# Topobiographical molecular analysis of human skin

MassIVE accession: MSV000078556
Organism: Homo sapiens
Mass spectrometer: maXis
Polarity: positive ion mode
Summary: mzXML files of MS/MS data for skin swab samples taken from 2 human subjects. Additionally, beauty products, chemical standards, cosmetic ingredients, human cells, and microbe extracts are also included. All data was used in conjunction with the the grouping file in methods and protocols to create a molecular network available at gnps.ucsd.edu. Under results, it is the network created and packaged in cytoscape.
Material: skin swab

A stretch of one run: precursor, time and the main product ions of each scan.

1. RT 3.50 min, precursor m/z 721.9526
data <- data.frame(mz = c(133.0875, 437.2358, 481.2626, 710.3982, 710.9008, 718.3810, 718.9133, 719.4146, 719.9171, 720.4234),
  y = c(729, 561, 580, 1858, 879, 1141, 8325, 10000, 2924, 1684))

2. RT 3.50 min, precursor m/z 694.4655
data <- data.frame(mz = c(133.0844, 178.1158, 185.0834, 217.1046, 239.1504, 265.1307, 481.2585, 685.9114, 688.3951, 691.8447),
  y = c(7337, 5334, 6002, 4533, 4670, 5201, 6669, 10000, 4803, 5201))

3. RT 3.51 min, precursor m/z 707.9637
data <- data.frame(mz = c(99.0460, 120.0823, 133.0862, 186.1243, 240.1362, 260.1013, 261.1291, 365.1335, 569.3157, 699.4067),
  y = c(4399, 3879, 10000, 4399, 3536, 3364, 3449, 5949, 3277, 3449))

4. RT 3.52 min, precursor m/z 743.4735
data <- data.frame(mz = c(133.0864, 305.1516, 349.1829, 525.2860, 732.4151, 732.9165, 740.3942, 740.9259, 741.4258, 741.9268),
  y = c(1151, 749, 826, 749, 793, 1787, 1866, 10000, 6826, 3954))

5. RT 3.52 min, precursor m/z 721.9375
data <- data.frame(mz = c(133.0849, 177.1108, 437.2376, 481.2588, 710.3986, 710.8996, 718.9131, 719.4149, 719.9144, 720.4169),
  y = c(1784, 1214, 886, 1141, 849, 1335, 10000, 5840, 2513, 1602))

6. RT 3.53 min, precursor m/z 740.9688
data <- data.frame(mz = c(133.0860, 437.2395, 481.2636, 729.9341, 730.4360, 732.4117, 732.9150, 738.4487, 738.9504, 739.4528),
  y = c(2266, 705, 660, 1410, 1038, 1685, 725, 10000, 8032, 3154))

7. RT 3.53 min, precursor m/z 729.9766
data <- data.frame(mz = c(133.0854, 166.0834, 177.1128, 239.1471, 481.2614, 525.2858, 569.3111, 697.3661, 721.4225, 722.4281),
  y = c(10000, 4772, 5794, 8296, 7048, 5113, 4887, 6817, 6366, 7273))

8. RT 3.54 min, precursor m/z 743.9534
data <- data.frame(mz = c(133.0853, 393.2099, 437.2338, 525.2852, 732.4186, 740.4012, 740.9277, 741.4274, 741.9286, 742.4334),
  y = c(732, 605, 837, 613, 635, 680, 10000, 6455, 3251, 1368))

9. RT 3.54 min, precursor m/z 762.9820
data <- data.frame(mz = c(120.0819, 133.0860, 177.1076, 239.1446, 613.3499, 752.4547, 754.4256, 760.4642, 760.9626, 761.4626),
  y = c(1900, 2056, 1495, 1402, 1526, 2492, 2056, 10000, 7911, 3956))

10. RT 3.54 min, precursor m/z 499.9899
data <- data.frame(mz = c(133.0860, 349.1835, 393.2147, 437.2314, 487.2923, 493.9303, 494.2878, 494.9569, 495.9381, 496.2723),
  y = c(2417, 1611, 1707, 2346, 2725, 1682, 4668, 2986, 10000, 5522))

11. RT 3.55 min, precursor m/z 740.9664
data <- data.frame(mz = c(111.0438, 133.0853, 177.1096, 437.2345, 729.9351, 730.4366, 738.4485, 738.9490, 739.2228, 739.4566),
  y = c(1126, 3158, 1946, 1280, 1843, 1894, 10000, 9367, 1502, 4899))

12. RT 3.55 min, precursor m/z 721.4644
data <- data.frame(mz = c(113.0571, 133.0860, 177.1133, 215.1377, 221.0764, 393.2010, 419.2234, 570.3134, 598.3604, 718.9101),
  y = c(9799, 8401, 7602, 7999, 8999, 8200, 9402, 7401, 7602, 10000))

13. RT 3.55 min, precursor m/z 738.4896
data <- data.frame(mz = c(120.0807, 133.0872, 177.1126, 265.1681, 287.1515, 437.2356, 481.2637, 729.9319, 730.4371, 732.4094),
  y = c(3398, 10000, 5048, 5338, 4756, 6602, 4852, 7279, 5338, 4563))

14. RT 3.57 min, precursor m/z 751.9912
data <- data.frame(mz = c(120.0797, 133.0854, 177.1126, 221.1350, 371.2318, 437.2346, 481.2555, 525.2789, 569.3170, 639.2941),
  y = c(4076, 10000, 4076, 3495, 3301, 5144, 3495, 5729, 3591, 3397))

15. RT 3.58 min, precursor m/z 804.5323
data <- data.frame(mz = c(133.0869, 349.1840, 393.2039, 481.2600, 500.1298, 525.2916, 569.3161, 609.3119, 795.9753, 796.4908),
  y = c(10000, 4596, 4192, 7433, 4192, 6084, 6217, 4867, 5271, 7300))

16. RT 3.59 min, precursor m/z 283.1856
data <- data.frame(mz = c(107.0490, 129.0650, 130.0461, 133.0636, 139.1104, 147.0781, 171.1133, 175.1102, 189.1254, 190.1288),
  y = c(10000, 569, 947, 1181, 845, 3179, 773, 729, 2245, 554))

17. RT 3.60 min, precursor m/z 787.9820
data <- data.frame(mz = c(133.0847, 481.2617, 525.2856, 569.3151, 776.4398, 776.9310, 784.9509, 785.4561, 785.9540, 786.4480),
  y = c(1117, 859, 912, 752, 956, 752, 10000, 7991, 3307, 1504))

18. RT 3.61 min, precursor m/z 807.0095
data <- data.frame(mz = c(133.0853, 134.0875, 305.1576, 349.1798, 795.9709, 796.4771, 798.9513, 804.4854, 804.9890, 805.4908),
  y = c(2641, 1246, 1000, 1321, 1321, 1548, 1377, 6738, 10000, 5114))

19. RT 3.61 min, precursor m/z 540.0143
data <- data.frame(mz = c(133.0855, 481.2607, 530.9835, 531.3186, 532.6398, 532.9707, 536.6565, 536.9929, 537.3298, 538.3105),
  y = c(4902, 2162, 2484, 5903, 2451, 2451, 3582, 5161, 2225, 10000))

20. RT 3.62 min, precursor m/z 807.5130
data <- data.frame(mz = c(131.0723, 133.0865, 177.1116, 349.1836, 481.2598, 795.9725, 804.4886, 804.9893, 805.4922, 805.9967),
  y = c(1624, 3649, 1550, 1550, 2449, 2075, 10000, 9073, 4725, 3000))

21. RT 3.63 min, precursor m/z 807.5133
data <- data.frame(mz = c(133.0850, 217.1140, 481.2634, 569.3156, 795.9672, 798.4625, 804.4896, 804.8138, 804.9888, 805.4903),
  y = c(2851, 2147, 1945, 2079, 1878, 1342, 8961, 1711, 10000, 5302))

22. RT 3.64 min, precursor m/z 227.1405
data <- data.frame(mz = c(123.0787, 135.1154, 145.0997, 149.0621, 163.1115, 181.1222, 186.9538, 191.1114, 209.1166, 225.1490),
  y = c(3280, 3852, 4425, 3852, 10000, 5244, 4261, 2950, 9672, 3360))

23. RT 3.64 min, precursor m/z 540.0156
data <- data.frame(mz = c(133.0851, 254.1466, 283.1749, 371.2311, 459.2803, 503.3123, 526.3014, 536.6668, 538.2930, 538.3235),
  y = c(10000, 6710, 7369, 7104, 8158, 6975, 7104, 7502, 6975, 8287))

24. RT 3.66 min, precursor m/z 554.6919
data <- data.frame(mz = c(133.0861, 177.1126, 283.1738, 371.2269, 481.2658, 545.6605, 547.3185, 551.3330, 551.6731, 552.9843),
  y = c(10000, 6161, 3333, 4418, 2945, 3179, 3489, 3255, 3527, 3023))

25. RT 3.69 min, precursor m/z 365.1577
data <- data.frame(mz = c(109.0762, 125.0983, 144.0829, 162.1117, 207.0986, 212.1416, 260.1304, 293.1505, 303.0845, 363.1833),
  y = c(4877, 5362, 5362, 4877, 10000, 4634, 5121, 5608, 6095, 5362))

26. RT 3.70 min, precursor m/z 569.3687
data <- data.frame(mz = c(133.0864, 177.1109, 221.1388, 265.1680, 327.2033, 371.2292, 562.3223, 562.6512, 566.6917, 567.6588),
  y = c(10000, 2981, 2648, 3311, 3775, 2715, 4172, 3244, 2782, 3045))

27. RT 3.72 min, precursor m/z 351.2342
data <- data.frame(mz = c(117.0706, 145.0631, 170.1136, 173.1323, 199.0864, 222.0778, 226.0328, 230.1011, 262.1127, 349.1947),
  y = c(3539, 3539, 3386, 4001, 4154, 3539, 3386, 3386, 3848, 10000))

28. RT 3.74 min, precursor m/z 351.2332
data <- data.frame(mz = c(109.0658, 135.0786, 151.0942, 249.1414, 260.2010, 274.1180, 331.0920, 335.2290, 349.1550, 349.1967),
  y = c(2728, 3248, 2858, 2598, 2728, 3248, 2598, 2598, 2728, 10000))

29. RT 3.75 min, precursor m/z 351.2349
data <- data.frame(mz = c(169.0977, 179.0683, 181.1200, 230.0497, 253.1934, 277.2139, 301.0804, 349.1261, 349.1598, 349.1997),
  y = c(3507, 3378, 3247, 3378, 3247, 6625, 3507, 3378, 3766, 10000))

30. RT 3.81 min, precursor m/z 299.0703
data <- data.frame(mz = c(109.0750, 158.9743, 160.9734, 176.0358, 200.9869, 201.9863, 257.0073, 257.2468, 297.0541, 297.1495),
  y = c(1563, 2126, 1719, 1126, 1000, 938, 1032, 4093, 10000, 1719))

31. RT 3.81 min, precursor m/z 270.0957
data <- data.frame(mz = c(104.0544, 124.0244, 125.0072, 135.0069, 178.0498, 181.0237, 196.0421, 224.0380, 225.0406, 233.0751),
  y = c(753, 784, 753, 815, 1693, 972, 878, 10000, 1630, 815))

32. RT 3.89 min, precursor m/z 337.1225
data <- data.frame(mz = c(105.0322, 121.0621, 155.1064, 178.9991, 232.0867, 237.0622, 249.0881, 266.0208, 307.0955, 335.2185),
  y = c(8067, 7741, 6777, 6777, 7420, 7420, 7098, 6777, 7420, 10000))

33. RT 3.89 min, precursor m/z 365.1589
data <- data.frame(mz = c(105.0342, 131.0446, 163.0777, 165.0870, 168.9281, 181.0665, 203.1465, 249.1446, 321.2290, 363.2179),
  y = c(7142, 8216, 7858, 8216, 9642, 7500, 8569, 10000, 7500, 7500))

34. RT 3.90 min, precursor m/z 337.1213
data <- data.frame(mz = c(137.0544, 159.1134, 171.1212, 176.0746, 189.1484, 213.0171, 277.1736, 320.1751, 335.1858, 335.2198),
  y = c(2823, 2942, 2705, 2942, 2942, 2942, 4351, 2942, 3529, 10000))

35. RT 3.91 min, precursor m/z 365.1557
data <- data.frame(mz = c(105.0322, 107.9702, 147.0767, 183.1458, 207.0471, 248.1382, 256.1472, 276.0768, 329.2568, 363.2123),
  y = c(7188, 6559, 7188, 6247, 7812, 6559, 8435, 6247, 7500, 10000))

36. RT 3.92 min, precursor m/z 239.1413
data <- data.frame(mz = c(88.0161, 95.0847, 105.0335, 106.0349, 123.0455, 163.0751, 164.0786, 177.0732, 179.0009, 201.2015),
  y = c(255, 244, 4028, 344, 244, 10000, 1410, 322, 266, 266))

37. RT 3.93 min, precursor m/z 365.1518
data <- data.frame(mz = c(125.0583, 147.1152, 178.1171, 233.1085, 241.1972, 300.1048, 302.1956, 323.0881, 332.6566, 348.2166),
  y = c(8272, 8272, 8272, 10000, 6897, 6897, 7239, 8963, 7584, 7239))

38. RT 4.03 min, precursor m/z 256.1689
data <- data.frame(mz = c(95.0812, 103.0772, 105.0339, 106.0357, 117.0921, 121.0994, 163.0753, 164.0785, 223.0863, 239.1275),
  y = c(269, 269, 2803, 269, 385, 350, 10000, 1133, 257, 619))

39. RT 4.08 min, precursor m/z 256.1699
data <- data.frame(mz = c(97.1066, 105.0325, 117.0904, 123.0433, 138.1342, 159.1373, 163.0754, 164.0774, 239.1257, 241.1293),
  y = c(272, 1582, 1263, 461, 272, 295, 10000, 1299, 449, 295))

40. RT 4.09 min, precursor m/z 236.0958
data <- data.frame(mz = c(105.0332, 117.0907, 123.0442, 133.1009, 151.0819, 163.0257, 163.0756, 219.1748),
  y = c(3179, 1184, 267, 205, 205, 223, 10000, 205))

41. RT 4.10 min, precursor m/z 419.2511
data <- data.frame(mz = c(157.0853, 213.1121, 227.1276, 231.1209, 245.1384, 383.2093, 387.2337, 401.2165, 402.2185, 403.2191),
  y = c(1594, 3284, 5239, 3340, 4136, 3530, 1215, 10000, 3794, 1006))

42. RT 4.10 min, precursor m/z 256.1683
data <- data.frame(mz = c(105.0325, 117.0896, 145.0727, 163.0752, 163.1335, 164.0787, 197.0168, 197.0792, 239.1294, 240.1331),
  y = c(2173, 1237, 229, 10000, 238, 1521, 257, 238, 330, 284))

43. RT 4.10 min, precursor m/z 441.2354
data <- data.frame(mz = c(108.0425, 125.0961, 152.0757, 168.0506, 191.1058, 199.1236, 229.1219, 377.2072, 409.1163, 415.1260),
  y = c(6667, 7332, 7998, 7668, 7332, 10000, 6997, 7998, 6997, 7332))

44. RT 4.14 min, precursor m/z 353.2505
data <- data.frame(mz = c(109.0969, 173.0745, 183.0595, 193.1283, 240.1021, 256.8570, 293.1673, 311.0798, 332.2141, 351.2103),
  y = c(4038, 4230, 4038, 4230, 5000, 5192, 4230, 4808, 4230, 10000))

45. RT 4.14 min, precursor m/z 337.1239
data <- data.frame(mz = c(108.0796, 117.0038, 121.0576, 125.0916, 163.1460, 191.1386, 210.1452, 295.0459, 304.1859, 335.1769),
  y = c(6899, 7241, 7588, 6551, 6551, 7588, 8968, 8278, 6899, 10000))

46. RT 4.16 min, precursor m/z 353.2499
data <- data.frame(mz = c(125.0960, 145.1013, 149.1283, 161.1284, 195.1033, 218.0811, 233.1447, 278.2245, 325.0886, 351.2155),
  y = c(3194, 3054, 4027, 3471, 3054, 3194, 3333, 3333, 3194, 10000))

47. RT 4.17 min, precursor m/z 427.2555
data <- data.frame(mz = c(93.0704, 107.0836, 124.0832, 171.0795, 191.1469, 273.1443, 377.2649, 395.2860, 425.2234, 425.2491),
  y = c(2728, 4431, 4774, 2615, 2841, 2728, 3636, 4774, 9431, 10000))

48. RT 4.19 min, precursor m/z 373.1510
data <- data.frame(mz = c(105.0730, 147.1200, 153.0180, 163.0740, 181.0130, 231.0429, 255.2082, 299.0540, 327.0454, 371.2449),
  y = c(8511, 5317, 10000, 8511, 8511, 5317, 8511, 5744, 7870, 7443))

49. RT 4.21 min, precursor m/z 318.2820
data <- data.frame(mz = c(95.0856, 105.0344, 150.0618, 175.1445, 189.9641, 199.1689, 200.1728, 202.1869, 203.1209, 237.1509),
  y = c(479, 458, 813, 458, 521, 10000, 1334, 500, 521, 500))

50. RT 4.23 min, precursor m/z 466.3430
data <- data.frame(mz = c(129.0680, 160.1206, 167.0931, 337.2526, 412.2847, 413.2882, 429.2494, 430.2982, 431.2935, 448.3054),
  y = c(2041, 1177, 1315, 1592, 10000, 3010, 1281, 5396, 2629, 1696))

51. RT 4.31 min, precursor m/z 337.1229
data <- data.frame(mz = c(95.0856, 106.0391, 125.0983, 131.0013, 149.1017, 151.0965, 220.0764, 247.1245, 293.1742, 335.2197),
  y = c(3286, 3858, 3286, 2999, 4000, 2858, 2999, 2999, 3286, 10000))

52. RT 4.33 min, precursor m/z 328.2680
data <- data.frame(mz = c(103.0751, 105.0362, 167.1427, 185.1541, 186.1548, 269.1759, 270.1784, 277.2174, 285.2814, 303.2862),
  y = c(1555, 1134, 2857, 2563, 1093, 10000, 2732, 1555, 2226, 2352))

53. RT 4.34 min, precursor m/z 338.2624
data <- data.frame(mz = c(110.0713, 115.0550, 127.1122, 135.0785, 156.0759, 211.0914, 212.0924, 265.1276, 292.2371, 301.1942),
  y = c(10000, 1236, 1236, 1404, 4496, 1854, 1236, 1461, 2922, 1348))

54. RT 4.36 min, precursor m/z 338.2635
data <- data.frame(mz = c(110.0707, 121.0424, 125.0917, 153.0900, 156.0748, 208.1414, 211.0901, 274.0917, 292.2377, 297.2393),
  y = c(7243, 1716, 1941, 1642, 10000, 2165, 2165, 1642, 2089, 3061))

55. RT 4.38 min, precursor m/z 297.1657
data <- data.frame(mz = c(107.0488, 108.0524, 133.0668, 239.2368, 243.2115, 255.0951, 257.2480, 258.2466, 275.0830, 275.2662),
  y = c(10000, 2179, 1843, 1425, 698, 726, 1815, 698, 643, 1201))

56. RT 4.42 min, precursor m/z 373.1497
data <- data.frame(mz = c(130.0496, 153.0199, 269.0773, 313.0696, 314.0710, 315.0869, 323.0547, 327.0480, 327.0791, 358.1080),
  y = c(7169, 10000, 6168, 10000, 6834, 7671, 6335, 6667, 5833, 7500))

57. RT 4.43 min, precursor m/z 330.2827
data <- data.frame(mz = c(105.0316, 131.0863, 149.0603, 163.1150, 193.1225, 211.1339, 265.2184, 271.1827, 293.2097, 295.2256),
  y = c(1699, 657, 10000, 1343, 1123, 1863, 986, 1014, 2083, 931))

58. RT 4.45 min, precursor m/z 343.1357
data <- data.frame(mz = c(105.0319, 123.0081, 153.0156, 159.0787, 163.0742, 164.0814, 175.1120, 293.2107, 313.0684, 341.2804),
  y = c(5803, 1773, 1505, 2043, 10000, 2097, 1719, 1881, 2151, 1666))

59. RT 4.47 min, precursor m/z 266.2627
data <- data.frame(mz = c(95.0837, 133.0881, 195.0812, 210.0906, 234.2165, 236.2360, 247.1245, 248.2353, 258.1078, 264.2323),
  y = c(5585, 6281, 5352, 5352, 6281, 9536, 5585, 6745, 7210, 10000))

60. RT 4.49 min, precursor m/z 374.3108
data <- data.frame(mz = c(111.0766, 123.1161, 139.0728, 145.0439, 157.0910, 191.0316, 211.0716, 249.1885, 285.1754, 314.0819),
  y = c(8333, 8753, 9167, 10000, 9586, 9167, 10000, 9586, 9167, 8753))

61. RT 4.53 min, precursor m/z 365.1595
data <- data.frame(mz = c(133.1010, 135.0809, 139.0048, 143.9756, 145.0967, 155.0742, 167.0341, 243.0974, 263.1212, 363.2197),
  y = c(8713, 6775, 7738, 8065, 7738, 9680, 8065, 10000, 7098, 9680))

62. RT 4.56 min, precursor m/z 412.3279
data <- data.frame(mz = c(134.1006, 142.9363, 183.1458, 227.1310, 276.1097, 333.1463, 348.2351, 353.2314, 395.2402, 410.2282),
  y = c(5000, 5452, 5452, 5224, 5000, 5000, 5452, 10000, 5908, 7044))

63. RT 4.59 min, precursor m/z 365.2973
data <- data.frame(mz = c(110.0709, 110.0960, 126.0499, 174.0910, 240.2300, 241.2311, 262.2123, 263.2211, 307.2704, 308.2757),
  y = c(3549, 2178, 5245, 1936, 3549, 2016, 7098, 2743, 10000, 3308))

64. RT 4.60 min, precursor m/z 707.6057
data <- data.frame(mz = c(126.0521, 240.2312, 241.2350, 262.2149, 299.3144, 307.2725, 343.2952, 365.1347, 365.2784, 366.2826),
  y = c(1203, 5296, 926, 1629, 759, 2259, 1278, 1055, 10000, 3927))

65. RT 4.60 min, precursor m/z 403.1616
data <- data.frame(mz = c(121.0686, 142.0520, 227.1278, 240.2303, 241.0457, 280.1812, 285.0677, 296.0691, 367.2546, 392.1880),
  y = c(7650, 6471, 7058, 10000, 8825, 8238, 9117, 8238, 9417, 7058))

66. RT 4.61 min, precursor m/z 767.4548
data <- data.frame(mz = c(193.1006, 240.2316, 250.8229, 252.0934, 307.2710, 308.2780, 343.3008, 365.2776, 366.2812, 425.1175),
  y = c(922, 2866, 887, 956, 1741, 1058, 1331, 10000, 1262, 1262))

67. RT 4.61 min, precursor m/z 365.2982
data <- data.frame(mz = c(109.1010, 110.0711, 126.0509, 156.0767, 240.2312, 241.2357, 307.2710, 308.2753, 346.2490, 362.7743),
  y = c(2021, 10000, 3738, 6719, 8691, 2374, 4243, 2677, 1415, 1869))

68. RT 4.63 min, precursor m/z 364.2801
data <- data.frame(mz = c(105.0341, 110.0703, 126.0550, 156.0750, 165.0817, 195.0727, 197.0939, 283.1342, 307.2715, 345.1938),
  y = c(3118, 3896, 4934, 10000, 3118, 2727, 3118, 3767, 5322, 2986))

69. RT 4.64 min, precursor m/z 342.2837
data <- data.frame(mz = c(105.0325, 163.0750, 181.1566, 199.1695, 240.2318, 241.2356, 283.1895),
  y = c(339, 794, 265, 258, 10000, 1664, 1293))

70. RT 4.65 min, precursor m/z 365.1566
data <- data.frame(mz = c(110.0709, 122.0990, 155.1112, 167.0700, 241.1107, 243.0930, 251.0939, 289.1000, 321.7243, 345.1292),
  y = c(8217, 7500, 7859, 7859, 10000, 9288, 7500, 8217, 8571, 8217))

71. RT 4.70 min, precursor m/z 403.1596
data <- data.frame(mz = c(129.0579, 163.0730, 165.0538, 183.0284, 258.0503, 301.0700, 329.0711, 331.0827, 373.0962, 388.1107),
  y = c(5078, 7696, 5233, 10000, 5846, 8309, 7541, 5539, 6307, 5539))

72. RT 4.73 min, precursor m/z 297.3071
data <- data.frame(mz = c(103.0731, 175.0682, 201.1858, 239.2389, 257.2478, 258.2472, 277.2122, 278.2497, 280.2628, 281.2673),
  y = c(822, 555, 555, 911, 3132, 933, 667, 645, 10000, 3110))

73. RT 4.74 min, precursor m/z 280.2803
data <- data.frame(mz = c(93.0587, 133.0597, 133.1055, 247.1245, 250.2532, 261.1576, 261.2090, 262.2528, 263.1244, 278.2464),
  y = c(3935, 3607, 3770, 4919, 9346, 4589, 3607, 7047, 3607, 10000))

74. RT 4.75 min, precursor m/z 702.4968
data <- data.frame(mz = c(177.1128, 214.2130, 254.1433, 257.1026, 280.2630, 298.2716, 316.2846, 317.2877, 365.1430, 498.0156),
  y = c(583, 583, 697, 502, 2642, 1572, 10000, 2820, 551, 470))

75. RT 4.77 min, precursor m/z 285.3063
data <- data.frame(mz = c(106.0887, 121.1019, 130.0587, 149.1357, 159.1109, 201.1846, 214.2142, 240.2246, 268.2624, 269.2661),
  y = c(2173, 1414, 1162, 1111, 1061, 1162, 1819, 1262, 10000, 1566))

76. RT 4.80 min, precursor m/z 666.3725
data <- data.frame(mz = c(111.0440, 155.0695, 177.1127, 217.1067, 474.5049, 527.2444, 627.3309, 646.3556, 649.3058, 650.3143),
  y = c(4094, 4883, 1063, 1102, 1181, 1378, 1771, 1063, 10000, 4922))

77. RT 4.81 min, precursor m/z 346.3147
data <- data.frame(mz = c(106.0349, 227.2016, 228.2005, 237.1844, 241.2330, 263.1693, 291.1860, 331.2364, 344.1271, 344.2791),
  y = c(947, 10000, 1473, 842, 947, 807, 842, 877, 3052, 1017))

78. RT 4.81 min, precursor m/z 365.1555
data <- data.frame(mz = c(177.0995, 205.1973, 270.0937, 292.1884, 323.0557),
  y = c(10000, 9093, 8642, 9093, 10000))

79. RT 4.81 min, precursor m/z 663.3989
data <- data.frame(mz = c(111.0422, 113.0614, 155.0693, 217.1060, 403.2379, 475.2539, 627.3421, 649.3063, 650.3117, 661.3910),
  y = c(1484, 1131, 8906, 2191, 1025, 989, 1060, 10000, 3286, 1096))

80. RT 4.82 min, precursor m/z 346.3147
data <- data.frame(mz = c(181.0850, 227.2012, 228.2025, 240.2293, 291.1945, 308.2238, 310.3099, 328.3223, 344.1265, 344.2716),
  y = c(909, 10000, 829, 936, 829, 803, 1979, 2086, 1926, 1150))

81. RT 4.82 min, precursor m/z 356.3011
data <- data.frame(mz = c(95.0836, 113.0714, 114.0760, 137.0240, 159.0774, 195.1759, 297.2046, 297.2540, 298.2097, 341.2445),
  y = c(1194, 1692, 1244, 1194, 7610, 2438, 6518, 1592, 3184, 10000))

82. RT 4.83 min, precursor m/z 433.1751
data <- data.frame(mz = c(183.0311, 211.0235, 289.0692, 299.0541, 339.0462, 345.0584, 373.0572, 403.1001, 404.1076, 418.1256),
  y = c(4939, 4397, 7830, 5906, 4518, 10000, 5664, 5482, 4279, 5785))

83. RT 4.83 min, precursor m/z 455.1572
data <- data.frame(mz = c(135.0876, 156.1156, 187.1139, 216.1417, 231.1545, 277.2206, 338.9115, 340.2671, 425.0811, 440.1066),
  y = c(3692, 3384, 5844, 3692, 3538, 3846, 3846, 3692, 10000, 8920))

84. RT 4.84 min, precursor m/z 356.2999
data <- data.frame(mz = c(149.1429, 159.0749, 163.0709, 165.1644, 183.1701, 195.1720, 297.2055, 298.2061, 323.2273, 341.2443),
  y = c(1422, 7384, 2614, 1605, 2293, 2201, 10000, 1880, 1788, 6009))

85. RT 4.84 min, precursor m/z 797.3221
data <- data.frame(mz = c(281.6975, 363.1760, 365.1364, 366.1377, 367.1345, 425.0792, 455.1288, 456.1377, 649.8531, 686.6638),
  y = c(1031, 1168, 10000, 2440, 1237, 1787, 4089, 1272, 962, 962))

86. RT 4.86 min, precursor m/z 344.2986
data <- data.frame(mz = c(105.0334, 115.0873, 163.0741, 183.1742, 240.2310, 285.2064, 286.2098, 306.2803, 308.2198, 309.2313),
  y = c(5961, 2048, 9153, 2470, 2349, 10000, 2831, 2109, 3311, 2109))

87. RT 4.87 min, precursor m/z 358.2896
data <- data.frame(mz = c(113.0696, 114.0570, 159.0756, 163.0742, 183.1745, 297.2049, 323.2310, 341.2421, 342.2431, 356.2790),
  y = c(1195, 1254, 8486, 2333, 1516, 1254, 1342, 10000, 2419, 6211))

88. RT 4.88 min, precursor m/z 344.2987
data <- data.frame(mz = c(105.0349, 115.0862, 116.0883, 163.0748, 164.0807, 240.2303, 285.2057, 286.2072, 307.2769, 325.2864),
  y = c(5519, 9419, 2273, 10000, 7792, 8248, 5653, 3117, 2792, 8705))

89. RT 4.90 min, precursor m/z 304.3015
data <- data.frame(mz = c(115.1148, 133.1010, 185.1125, 250.2511, 263.0729, 268.2628, 269.2667, 286.2734, 287.2748, 288.2862),
  y = c(3519, 3098, 3380, 5634, 3943, 10000, 4224, 9153, 6476, 3803))

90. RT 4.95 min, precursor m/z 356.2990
data <- data.frame(mz = c(109.1012, 113.0719, 115.0847, 159.0762, 163.0752, 237.2263, 297.2060, 298.2084, 341.2133, 341.2429),
  y = c(1918, 2205, 1510, 10000, 1836, 1959, 2449, 1551, 1836, 9921))

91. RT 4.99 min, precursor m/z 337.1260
data <- data.frame(mz = c(127.0763, 177.0228, 188.1571, 215.1521, 221.0773, 225.2143, 238.2175, 334.2066, 335.1741, 335.2165),
  y = c(6777, 7741, 6451, 6451, 10000, 7098, 7098, 7098, 5808, 6129))

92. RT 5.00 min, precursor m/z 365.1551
data <- data.frame(mz = c(135.0877, 143.0918, 153.0186, 219.1453, 235.8728, 245.0162, 306.9943, 327.1819, 345.2400, 362.2489),
  y = c(8893, 10000, 7409, 8521, 9633, 10000, 7781, 8149, 7781, 7781))

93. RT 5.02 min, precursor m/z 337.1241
data <- data.frame(mz = c(151.1136, 165.0817, 227.0350, 227.0620, 263.1693, 273.1344, 279.0642, 289.2048, 335.1938, 335.2188),
  y = c(4563, 5869, 4347, 5000, 4347, 4782, 5000, 4563, 4563, 10000))

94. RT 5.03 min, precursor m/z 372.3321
data <- data.frame(mz = c(197.1833, 209.1176, 253.2165, 254.1686, 254.2180, 285.1853, 301.1147, 333.2333, 355.2579, 370.2991),
  y = c(695, 1148, 10000, 665, 1934, 665, 665, 695, 937, 1360))

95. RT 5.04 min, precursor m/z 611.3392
data <- data.frame(mz = c(107.0919, 146.1018, 271.1176, 282.2783, 285.1284, 299.3023, 345.2106, 398.2276, 576.5214, 609.3589),
  y = c(2906, 2906, 3139, 3487, 2906, 10000, 2906, 3023, 2906, 4765))

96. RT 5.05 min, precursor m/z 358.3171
data <- data.frame(mz = c(105.0338, 112.0782, 159.0751, 163.0742, 177.0600, 299.2239, 316.1288, 321.2859, 323.2418, 341.2400),
  y = c(2726, 1558, 1493, 10000, 1493, 2922, 1428, 1428, 1623, 1882))

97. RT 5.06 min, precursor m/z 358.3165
data <- data.frame(mz = c(105.0334, 112.0765, 163.0746, 175.1072, 176.1090, 186.0360, 277.1845, 299.2216, 339.2604, 339.3147),
  y = c(3589, 1696, 10000, 1621, 723, 673, 922, 2270, 698, 947))

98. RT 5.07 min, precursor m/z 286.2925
data <- data.frame(mz = c(112.0846, 151.1513, 207.2131, 238.2526, 239.2540, 250.2540, 251.2502, 268.2637, 269.2658, 270.2702),
  y = c(378, 440, 393, 1636, 503, 598, 676, 10000, 2029, 503))

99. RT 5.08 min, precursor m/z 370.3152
data <- data.frame(mz = c(159.0768, 197.1933, 230.1856, 257.1539, 311.2243, 312.2315, 313.2300, 350.2195, 355.2592, 356.2706),
  y = c(10000, 2012, 1437, 1667, 2701, 1667, 1495, 2126, 6324, 2012))

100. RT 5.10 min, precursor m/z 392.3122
data <- data.frame(mz = c(110.0711, 111.0787, 149.0215, 156.0762, 168.0378, 346.2834, 369.2721, 370.2049, 373.1831, 374.2830),
  y = c(7400, 1323, 1569, 10000, 1177, 1764, 1323, 1421, 1274, 2842))
